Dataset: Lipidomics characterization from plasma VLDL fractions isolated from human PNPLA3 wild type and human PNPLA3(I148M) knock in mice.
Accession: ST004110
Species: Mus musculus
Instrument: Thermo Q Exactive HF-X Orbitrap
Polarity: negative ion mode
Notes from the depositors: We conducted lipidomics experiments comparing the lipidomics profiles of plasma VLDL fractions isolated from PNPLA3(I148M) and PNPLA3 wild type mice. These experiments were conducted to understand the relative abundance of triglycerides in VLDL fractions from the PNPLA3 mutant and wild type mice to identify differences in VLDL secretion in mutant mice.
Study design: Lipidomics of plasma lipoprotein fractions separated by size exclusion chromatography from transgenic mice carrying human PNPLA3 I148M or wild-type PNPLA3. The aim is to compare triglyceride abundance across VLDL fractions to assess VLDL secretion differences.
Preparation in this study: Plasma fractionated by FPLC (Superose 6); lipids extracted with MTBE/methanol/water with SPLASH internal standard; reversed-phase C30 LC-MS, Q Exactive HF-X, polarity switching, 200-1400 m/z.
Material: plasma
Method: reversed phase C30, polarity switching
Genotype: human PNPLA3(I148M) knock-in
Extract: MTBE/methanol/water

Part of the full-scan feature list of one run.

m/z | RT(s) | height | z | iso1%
231.0482 | 989 | 6.2e4 | - | -
509.4943 | 990 | 9.1e4 | - | -
1029.8730 | 990 | 8.1e4 | - | -
610.8426 | 990 | 6.7e4 | - | -
280.0902 | 991 | 1.2e5 | - | -
453.4317 | 992 | 1.5e5 | - | -
362.8759 | 992 | 1.2e5 | - | -
300.0815 | 993 | 6.8e4 | - | -
539.5044 | 993 | 6.0e4 | - | -
414.1243 | 994 | 8.1e4 | - | -
920.9514 | 994 | 8.1e4 | - | -
301.5244 | 994 | 6.4e4 | - | -
218.0780 | 996 | 8.8e4 | - | -
232.9319 | 996 | 7.4e4 | - | -
413.0904 | 996 | 4.8e4 | - | -
1029.8744 | 996 | 7.1e4 | - | -
248.8304 | 997 | 9.4e4 | - | -
216.1178 | 998 | 6.6e4 | - | -
228.9053 | 999 | 8.5e4 | - | -
640.8099 | 999 | 8.2e4 | - | -
602.8533 | 999 | 6.7e4 | - | -
772.9586 | 999 | 5.5e4 | - | -
701.5848 | 1001 | 9.5e4 | - | -
372.1271 | 1001 | 8.9e4 | - | -
248.7292 | 1001 | 8.5e4 | - | -
421.9423 | 1001 | 4.9e4 | - | -
454.4351 | 1001 | 4.8e4 | - | -
371.9014 | 1002 | 9.9e4 | - | -
346.9976 | 1002 | 8.1e4 | - | -
658.8191 | 1002 | 7.8e4 | - | -
285.9093 | 1002 | 7.6e4 | - | -
500.9064 | 1002 | 7.3e4 | - | -
427.9709 | 1002 | 5.5e4 | - | -
231.0483 | 1002 | 5.2e4 | - | -
439.4160 | 1003 | 1.4e5 | - | -
238.9318 | 1003 | 6.8e4 | - | -
467.4473 | 1003 | 1.8e5 | - | -
225.8969 | 1003 | 6.0e4 | - | -
756.9455 | 1004 | 7.6e4 | - | -
523.5099 | 1004 | 7.0e4 | - | -
731.6224 | 1004 | 6.5e4 | - | -
798.6071 | 1005 | 1.2e5 | - | -
362.9415 | 1005 | 8.1e4 | - | -
325.9557 | 1005 | 6.4e4 | - | -
288.9365 | 1005 | 5.7e4 | - | -
540.8572 | 1006 | 7.7e4 | - | -
399.9602 | 1006 | 6.8e4 | - | -
262.9895 | 1007 | 1.0e5 | - | -
232.9319 | 1007 | 8.7e4 | - | -
230.0413 | 1007 | 7.9e4 | - | -
624.8610 | 1007 | 7.8e4 | - | -
273.1205 | 1007 | 7.4e4 | - | -
793.6297 | 1007 | 6.3e4 | - | -
386.1299 | 1007 | 6.0e4 | - | -
224.8510 | 1008 | 1.5e5 | - | -
582.9085 | 1008 | 8.6e4 | - | -
231.1102 | 1008 | 8.0e4 | - | -
304.9144 | 1009 | 9.3e4 | - | -
266.9102 | 1010 | 7.6e4 | - | -
369.1030 | 1011 | 9.6e4 | - | -
329.1583 | 1011 | 9.0e4 | - | -
709.6477 | 1011 | 8.7e4 | - | -
414.1247 | 1011 | 7.7e4 | - | -
446.9062 | 1011 | 1.8e5 | - | -
248.9370 | 1012 | 1.3e5 | - | -
560.8762 | 1013 | 7.7e4 | - | -
743.5955 | 1013 | 5.9e4 | - | -
262.9895 | 1014 | 1.1e5 | - | -
264.9342 | 1014 | 6.3e4 | - | -
762.6025 | 1015 | 1.0e5 | - | -
840.9459 | 1015 | 1.0e5 | - | -
399.9603 | 1015 | 9.3e4 | - | -
652.8291 | 1015 | 7.6e4 | - | -
290.1193 | 1016 | 9.0e4 | - | -
247.9838 | 1016 | 8.1e4 | - | -
456.8981 | 1016 | 4.7e4 | - | -
455.4111 | 1017 | 6.5e4 | - | -
301.1151 | 1018 | 9.6e4 | - | -
208.0725 | 1018 | 6.4e4 | - | -
552.9426 | 1018 | 6.3e4 | - | -
482.4665 | 1018 | 9.7e4 | - | -
425.4003 | 1018 | 5.7e4 | - | -
248.8281 | 1020 | 1.3e5 | - | -
483.4426 | 1020 | 1.3e5 | - | -
356.9013 | 1020 | 9.5e4 | - | -
550.8803 | 1020 | 7.3e4 | - | -
443.1512 | 1021 | 1.3e5 | - | -
202.9179 | 1021 | 1.2e5 | - | -
287.0695 | 1021 | 9.9e4 | - | -
482.9576 | 1021 | 9.9e4 | - | -
414.1248 | 1021 | 9.8e4 | - | -
550.9449 | 1021 | 6.2e4 | - | -
857.6763 | 1022 | 1.9e5 | 1 | 67
236.9297 | 1022 | 1.5e5 | - | -
247.7960 | 1023 | 8.0e4 | - | -
238.0078 | 1024 | 9.7e4 | - | -
582.9086 | 1024 | 8.4e4 | - | -
539.5052 | 1024 | 7.4e4 | - | -
266.9103 | 1024 | 7.0e4 | - | -
467.9478 | 1025 | 7.8e4 | - | -
